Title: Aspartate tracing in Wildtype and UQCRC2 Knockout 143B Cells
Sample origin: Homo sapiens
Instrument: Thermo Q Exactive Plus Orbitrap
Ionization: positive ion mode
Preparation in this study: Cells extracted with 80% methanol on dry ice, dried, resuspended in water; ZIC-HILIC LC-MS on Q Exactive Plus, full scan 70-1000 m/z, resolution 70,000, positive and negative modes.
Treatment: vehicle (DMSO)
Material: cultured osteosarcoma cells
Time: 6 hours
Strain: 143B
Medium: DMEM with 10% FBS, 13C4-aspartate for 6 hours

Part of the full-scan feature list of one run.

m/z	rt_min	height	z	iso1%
282.279	4.42	5.0e4	-	-
431.024	4.42	4.7e4	-	-
298.095	4.42	3.6e4	-	-
98.023	4.45	1.0e5	-	-
346.073	4.45	8.5e4	-	-
245.117	4.45	7.4e4	-	-
279.231	4.45	6.5e4	-	-
462.213	4.45	5.6e4	-	-
195.138	4.45	3.9e4	-	-
124.248	4.45	3.0e4	-	-
72.045	4.47	1.5e5	-	-
142.086	4.47	1.4e5	-	-
223.125	4.47	9.5e4	-	-
171.100	4.47	7.8e4	-	-
656.251	4.47	5.3e4	-	-
132.065	4.47	5.2e4	-	-
523.600	4.47	4.7e4	-	-
223.169	4.47	3.9e4	-	-
258.170	4.50	2.8e5	1	24
174.112	4.50	2.7e5	-	-
156.102	4.50	1.8e5	-	-
447.213	4.50	1.6e5	-	-
116.034	4.50	1.4e5	-	-
353.116	4.50	9.9e4	-	-
122.096	4.50	6.3e4	-	-
461.196	4.50	6.2e4	-	-
760.218	4.50	6.0e4	-	-
95.049	4.50	5.2e4	-	-
204.138	4.50	5.2e4	-	-
128.143	4.50	4.9e4	-	-
148.075	4.50	4.4e4	-	-
221.115	4.52	3.9e5	-	-
115.087	4.52	9.1e4	-	-
215.139	4.52	8.5e4	-	-
492.271	4.52	8.2e4	-	-
391.284	4.52	6.5e4	-	-
210.134	4.52	6.2e4	-	-
181.059	4.52	5.5e4	-	-
144.102	4.52	5.3e4	-	-
230.248	4.52	4.1e4	-	-
491.830	4.52	3.3e4	-	-
324.091	4.54	2.0e5	-	-
461.210	4.54	2.0e5	-	-
245.164	4.54	1.2e5	-	-
388.254	4.54	1.1e5	-	-
469.196	4.54	8.5e4	-	-
127.123	4.54	7.6e4	-	-
228.103	4.54	7.3e4	-	-
260.193	4.54	4.9e4	-	-
160.097	4.57	1.6e5	-	-
220.093	4.57	1.3e5	-	-
264.082	4.57	1.1e5	-	-
483.192	4.57	7.9e4	-	-
260.071	4.57	6.3e4	-	-
319.222	4.57	6.0e4	-	-
149.020	4.57	4.9e4	-	-
222.148	4.57	4.6e4	-	-
295.226	4.57	4.4e4	-	-
246.114	4.59	2.9e5	1	12
220.152	4.59	1.9e5	-	-
149.059	4.59	1.9e5	-	-
79.029	4.59	1.8e5	-	-
220.086	4.59	1.3e5	-	-
220.012	4.59	8.2e4	-	-
475.169	4.59	6.8e4	-	-
448.217	4.59	5.7e4	-	-
192.102	4.59	5.0e4	-	-
99.056	4.59	4.7e4	-	-
183.074	4.59	4.5e4	-	-
72.045	4.62	1.2e5	-	-
129.139	4.62	1.1e5	-	-
257.149	4.62	7.6e4	-	-
129.066	4.62	5.2e4	-	-
136.076	4.62	4.7e4	-	-
200.128	4.62	4.6e4	-	-
157.170	4.64	2.6e5	-	-
258.196	4.64	1.8e5	-	-
213.138	4.64	1.8e5	-	-
220.100	4.64	1.6e5	-	-
153.138	4.64	1.4e5	-	-
143.118	4.64	1.4e5	-	-
170.165	4.64	1.1e5	-	-
198.128	4.64	9.2e4	-	-
161.107	4.64	7.8e4	-	-
234.185	4.64	7.4e4	-	-
225.196	4.64	6.9e4	-	-
164.107	4.64	6.2e4	-	-
145.985	4.64	6.1e4	-	-
220.169	4.64	5.9e4	-	-
265.175	4.64	5.7e4	-	-
159.157	4.64	5.1e4	-	-
446.218	4.64	4.6e4	-	-
198.087	4.66	2.3e5	-	-
232.169	4.66	1.4e5	-	-
151.086	4.66	5.4e4	-	-
221.074	4.66	5.4e4	-	-
440.357	4.66	3.8e4	-	-
267.195	4.66	3.7e4	-	-
365.206	4.69	1.5e5	-	-
113.060	4.69	1.3e5	-	-
115.063	4.69	1.2e5	-	-
88.112	4.69	9.8e4	-	-
399.250	4.69	9.6e4	-	-
138.055	4.69	8.5e4	-	-
400.243	4.69	7.8e4	-	-
147.080	4.69	6.3e4	-	-
136.048	4.69	6.1e4	-	-
108.081	4.69	5.2e4	-	-
175.086	4.69	4.4e4	-	-
453.187	4.71	2.0e5	-	-
193.133	4.71	1.5e5	-	-
237.087	4.71	1.1e5	-	-
172.146	4.71	9.2e4	-	-
685.202	4.71	5.9e4	-	-
432.280	4.71	5.5e4	-	-
393.296	4.71	3.9e4	-	-
325.153	4.74	1.5e5	-	-
191.164	4.74	9.7e4	-	-
137.071	4.74	5.7e4	-	-
168.123	4.74	4.6e4	-	-
157.097	4.74	4.0e4	-	-
121.078	4.76	1.5e5	-	-
137.046	4.76	1.0e5	-	-
287.080	4.76	4.2e4	-	-
548.296	4.78	6.6e4	-	-
132.066	4.78	6.0e4	-	-
206.154	4.78	4.4e4	-	-
235.206	4.78	3.6e4	-	-
120.076	4.81	2.6e5	-	-
383.217	4.81	1.2e5	-	-
126.091	4.81	8.4e4	-	-
154.123	4.81	8.4e4	-	-
206.067	4.81	8.0e4	-	-
244.063	4.81	4.3e4	-	-
166.080	4.83	2.9e5	-	-
190.086	4.83	2.2e5	-	-
166.077	4.83	1.3e5	-	-
166.064	4.83	1.3e5	-	-
105.070	4.83	1.1e5	-	-
166.072	4.83	9.4e4	-	-
145.133	4.83	9.2e4	-	-
120.090	4.83	9.0e4	-	-
120.093	4.83	8.4e4	-	-
120.094	4.83	8.2e4	-	-
212.081	4.83	6.8e4	-	-
734.566	4.83	6.5e4	-	-
120.038	4.83	6.4e4	-	-
166.101	4.83	5.6e4	-	-
261.121	4.83	5.3e4	-	-
237.184	4.83	5.0e4	-	-
552.163	4.83	4.6e4	-	-
760.584	4.86	3.1e5	1	40
121.078	4.86	1.9e5	-	-
142.123	4.86	1.6e5	-	-
171.076	4.86	1.2e5	-	-
156.138	4.86	1.1e5	-	-
387.084	4.86	9.5e4	-	-
409.066	4.86	7.5e4	-	-
187.108	4.86	7.0e4	-	-
240.152	4.86	6.9e4	-	-
101.108	4.86	6.8e4	-	-
787.602	4.86	4.9e4	-	-
274.216	4.86	4.8e4	-	-
544.456	4.86	4.1e4	-	-
270.242	4.86	4.1e4	-	-
782.566	4.86	3.7e4	-	-
167.083	4.88	2.2e5	-	-
212.084	4.88	2.1e5	-	-
144.081	4.88	2.1e5	-	-
102.047	4.88	1.4e5	-	-
518.213	4.88	1.1e5	1	46
119.073	4.88	1.1e5	-	-
314.269	4.88	9.6e4	-	-
758.567	4.88	8.4e4	-	-
151.075	4.88	6.3e4	-	-
270.214	4.88	5.4e4	-	-
784.582	4.88	5.1e4	-	-
332.185	4.88	4.8e4	-	-
788.610	4.88	4.8e4	-	-
214.085	4.88	4.3e4	-	-
107.049	4.90	4.0e5	-	-
92.037	4.90	3.6e5	-	-
241.154	4.90	2.1e5	-	-
93.070	4.90	1.4e5	-	-
536.394	4.90	1.2e5	-	-
180.067	4.90	9.8e4	-	-
188.068	4.90	8.9e4	-	-
732.551	4.90	8.6e4	1	69
121.065	4.90	8.1e4	-	-
746.603	4.90	7.7e4	-	-
152.100	4.90	5.9e4	-	-
174.076	4.90	5.8e4	-	-
198.112	4.90	5.3e4	-	-
620.153	4.90	5.0e4	-	-
186.149	4.90	3.4e4	-	-
245.149	4.90	3.2e4	-	-
86.060	4.93	3.9e5	-	-
158.117	4.93	2.3e5	-	-
423.182	4.93	2.0e5	-	-
786.597	4.93	1.4e5	-	-
